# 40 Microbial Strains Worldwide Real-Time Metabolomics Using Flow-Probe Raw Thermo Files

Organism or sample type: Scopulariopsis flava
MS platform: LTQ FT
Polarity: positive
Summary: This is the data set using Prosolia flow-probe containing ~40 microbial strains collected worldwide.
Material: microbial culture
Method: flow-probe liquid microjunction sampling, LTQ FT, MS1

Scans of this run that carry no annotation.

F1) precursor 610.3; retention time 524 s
strong (>30%): 355.0
medium (5-30%): 267.1 356.0 428.7 492.6 494.6 592.5
weak (<5%): 284.9 371.0 490.6

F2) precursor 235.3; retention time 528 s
strong (>30%): 109.9 162.0 165.9 179.0 207.0 217.0
medium (5-30%): 98.8 180.0 190.0 218.1

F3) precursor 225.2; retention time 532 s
strong (>30%): 208.0 208.9 210.9
medium (5-30%): 96.7 98.8 164.8 197.1 207.0 209.9
weak (<5%): 181.0

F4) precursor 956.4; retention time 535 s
strong (>30%): 780.4 782.5
medium (5-30%): 778.5 820.5 838.5 839.5 918.7 919.5 937.3 938.2

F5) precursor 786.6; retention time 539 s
strong (>30%): 604.5 668.5 670.4 728.5
medium (5-30%): 660.6 666.5 669.6 718.5 726.4 768.2

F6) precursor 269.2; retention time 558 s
strong (>30%): 252.9
medium (5-30%): 200.7 251.1 252.0 253.9 254.8
weak (<5%): 158.1 208.9 250.1 255.9

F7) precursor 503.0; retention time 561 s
strong (>30%): 281.0 298.7
medium (5-30%): 221.0 238.9 341.1 358.7 386.8 415.0
weak (<5%): 384.7 434.6

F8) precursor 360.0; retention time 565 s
strong (>30%): 268.9 269.9 271.0 286.9 288.8 341.0 342.0
medium (5-30%): 271.9 287.9 343.1

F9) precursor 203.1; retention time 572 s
strong (>30%): 129.0 156.9 161.0 184.9
medium (5-30%): 82.7 142.9 147.0 160.0 175.0 186.0

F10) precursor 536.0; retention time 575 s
strong (>30%): 518.8
medium (5-30%): 281.0 298.6 408.7 410.8 418.9 420.9 466.6 502.9 517.1

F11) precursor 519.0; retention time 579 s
strong (>30%): 281.0 298.7 392.8 400.8 401.8 402.9 450.7 502.8
medium (5-30%): 482.8 501.3

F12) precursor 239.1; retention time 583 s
strong (>30%): 180.9 220.1 221.1 222.1
medium (5-30%): 179.1 182.0 183.1 195.0 197.1 211.1
